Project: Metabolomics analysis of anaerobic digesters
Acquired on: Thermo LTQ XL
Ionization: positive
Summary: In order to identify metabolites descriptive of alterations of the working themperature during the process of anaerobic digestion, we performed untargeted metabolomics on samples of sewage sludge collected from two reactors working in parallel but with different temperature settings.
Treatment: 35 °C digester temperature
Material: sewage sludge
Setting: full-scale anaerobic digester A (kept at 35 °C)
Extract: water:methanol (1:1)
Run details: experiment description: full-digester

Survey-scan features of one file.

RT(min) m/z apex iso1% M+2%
18.73 254.938 8.9e3 - -
18.74 164.113 8.6e4 - -
18.74 105.042 1.3e4 - -
18.74 141.005 1.1e4 - -
18.74 130.058 9.2e3 - -
18.76 101.071 2.0e4 - -
18.77 99.091 1.9e4 - -
18.79 419.276 1.2e4 - -
18.79 155.154 9.5e3 - -
18.80 146.093 2.8e4 - -
18.82 164.106 1.1e5 - -
18.82 81.988 2.2e4 - -
18.82 77.071 1.2e4 - -
18.82 200.018 1.1e4 - -
18.85 164.103 3.6e4 - -
18.85 130.161 1.6e4 - -
18.85 193.142 9.5e3 - -
18.85 253.939 9.3e3 - -
18.86 288.117 2.2e4 - -
18.87 140.001 2.5e5 - -
18.87 325.073 2.7e4 - -
18.89 64.015 3.4e5 - -
18.89 326.068 2.2e4 - -
18.89 114.091 1.7e4 - -
18.89 316.960 8.8e3 - -
18.90 164.079 1.7e4 - -
18.93 166.106 2.9e5 - -
18.93 164.107 1.2e5 - -
18.95 286.107 2.9e4 - -
18.95 105.042 1.2e4 - -
18.96 196.918 2.1e4 - -
18.96 211.505 8.2e3 - -
18.98 286.105 2.9e4 - -
18.98 309.099 1.6e4 - -
18.98 166.116 1.0e4 - -
18.98 89.071 9.4e3 - -
18.98 286.098 9.3e3 - -
18.99 164.103 4.0e4 - -
18.99 254.938 1.1e4 - -
19.01 146.093 3.2e4 - -
19.01 164.079 2.5e4 - -
19.01 164.140 2.2e4 - -
19.01 218.996 9.6e3 - -
19.01 354.941 9.1e3 - -
19.02 268.096 3.3e4 - -
19.04 81.987 2.9e4 - -
19.04 99.091 1.9e4 - -
19.04 217.049 1.1e4 - -
19.05 140.001 2.5e5 - -
19.05 326.068 2.2e4 - -
19.05 310.092 1.1e4 - -
19.05 167.963 8.8e3 - -
19.07 166.114 2.6e4 - -
19.07 384.082 2.3e4 - -
19.08 325.072 3.3e4 - -
19.08 150.094 2.0e4 - -
19.08 164.082 8.4e3 - -
19.08 414.321 8.3e3 - -
19.08 165.050 8.3e3 - -
19.11 286.120 3.0e4 - -
19.11 286.107 2.7e4 - -
19.11 98.975 1.6e4 - -
19.11 316.960 1.1e4 - -
19.11 463.302 8.6e3 - -
19.11 149.117 8.3e3 - -
19.13 286.129 1.3e4 - -
19.13 158.154 9.8e3 - -
19.14 164.103 4.6e4 - -
19.14 268.097 2.8e4 - -
19.14 101.070 1.7e4 - -
19.17 118.086 1.7e4 - -
19.17 130.156 1.5e4 - -
19.17 104.992 1.3e4 - -
19.17 309.098 1.2e4 - -
19.17 286.125 1.0e4 - -
19.17 158.985 8.8e3 - -
19.20 74.096 3.6e5 - -
19.20 64.015 3.6e5 2 -
19.20 176.139 8.2e3 - -
19.23 150.094 1.8e4 - -
19.23 309.098 1.2e4 - -
19.25 124.095 1.1e4 - -
19.26 325.072 2.6e4 - -
19.26 124.087 1.7e4 - -
19.26 164.131 8.3e3 - -
19.29 286.107 2.5e4 - -
19.29 114.091 2.4e4 - -
19.29 168.122 9.4e3 - -
19.32 241.528 1.3e4 - -
19.34 64.015 3.5e5 - -
19.34 268.103 2.8e4 - -
19.34 155.154 1.0e4 - -
19.34 100.112 9.7e3 - -
19.34 255.955 8.2e3 - -
19.35 104.992 1.3e4 - -
19.35 267.171 1.0e4 - -
19.37 164.104 5.3e4 - -
19.37 286.100 1.6e4 - -
19.37 158.985 1.2e4 - -
19.37 89.071 9.3e3 - -
19.38 306.263 8.4e3 - -
19.40 164.088 8.5e3 - -
19.41 74.096 3.4e5 - -
19.41 166.106 3.1e5 - -
19.41 88.075 1.7e5 - -
19.41 288.120 1.3e4 - -
19.41 358.368 8.5e3 - -
19.43 101.071 2.2e4 - -
19.46 164.107 1.1e5 - -
19.46 268.096 3.0e4 - -
19.46 325.073 2.4e4 - -
19.46 309.097 1.3e4 - -
19.47 139.990 9.9e3 - -
19.49 316.960 9.9e3 - -
19.50 222.152 1.1e4 - -
19.52 81.987 2.4e4 - -
19.52 289.113 1.2e4 - -
19.53 64.015 3.2e5 - -
19.55 288.117 2.1e4 - -
19.55 166.116 1.6e4 - -
19.55 286.098 1.3e4 - -
19.55 135.101 8.3e3 - -
19.58 164.106 1.5e5 - -
19.58 286.107 3.5e4 - -
19.58 120.966 1.3e4 - -
19.58 130.156 1.3e4 - -
19.59 166.106 3.0e5 - -
19.59 286.122 2.3e4 - -
19.59 105.042 1.6e4 - -
19.59 193.142 8.7e3 - -
19.61 150.094 1.6e4 - -
19.62 64.015 3.3e5 - -
19.62 463.302 9.6e3 - -
19.62 164.129 8.4e3 - -
19.64 286.106 2.5e4 - -
19.64 99.091 1.4e4 - -
19.64 241.528 1.3e4 - -
19.64 553.207 1.1e4 - -
19.64 100.112 1.1e4 - -
19.64 83.060 1.0e4 - -
19.65 164.107 1.1e5 - -
19.65 146.093 2.6e4 - -
19.65 211.505 9.0e3 - -
19.67 268.097 3.6e4 - -
19.67 200.996 1.2e4 - -
19.67 165.965 8.3e3 - -
19.70 114.091 2.3e4 - -
19.73 124.087 1.4e4 - -
19.73 77.071 1.2e4 - -
19.73 267.171 8.8e3 - -
19.74 64.015 3.3e5 1 -
19.74 163.132 9.6e3 - -
19.74 98.975 9.4e3 - -
19.74 571.221 8.8e3 - -
19.76 286.125 1.2e4 - -
19.77 131.162 4.1e4 - -
19.77 164.140 2.6e4 - -
19.79 286.120 3.5e4 - -
19.79 59.061 1.9e4 - -
19.80 164.106 1.2e5 - -
19.80 254.938 8.6e3 - -
19.81 288.117 2.2e4 - -
19.81 164.081 1.6e4 - -
19.81 77.004 1.0e4 - -
19.81 96.921 9.5e3 - -
19.81 222.152 8.6e3 - -
19.83 419.276 1.1e4 - -
19.83 402.046 9.8e3 - -
19.83 158.985 8.4e3 - -
19.84 64.015 3.3e5 - -
19.84 305.087 1.7e4 - -
19.84 324.060 9.2e3 - -
19.86 309.099 1.6e4 - -
19.86 370.295 1.2e4 - -
19.86 398.002 1.0e4 - -
19.86 218.996 9.4e3 - -
19.87 64.015 3.2e5 - -
19.89 181.028 1.9e5 - -
19.89 286.107 3.9e4 - -
19.89 241.049 1.3e4 - -
19.89 310.091 1.2e4 - -
19.90 120.966 2.2e4 - -
19.90 81.988 2.1e4 - -
19.93 98.975 1.1e4 - -
19.95 166.106 2.8e5 - -
19.95 164.123 1.5e4 - -
19.95 289.113 1.3e4 - -
19.98 593.201 8.6e3 - -
19.99 325.073 3.0e4 - -
19.99 101.071 2.0e4 - -
19.99 193.142 1.1e4 - -
19.99 158.153 1.0e4 - -
19.99 130.058 8.6e3 - -
20.01 218.033 3.9e4 - -
20.01 59.059 2.5e4 - -
20.01 609.175 1.4e4 - -
20.02 286.107 2.8e4 - -
20.02 168.122 1.0e4 - -
20.04 146.099 1.7e4 - -
20.04 59.061 1.3e4 - -
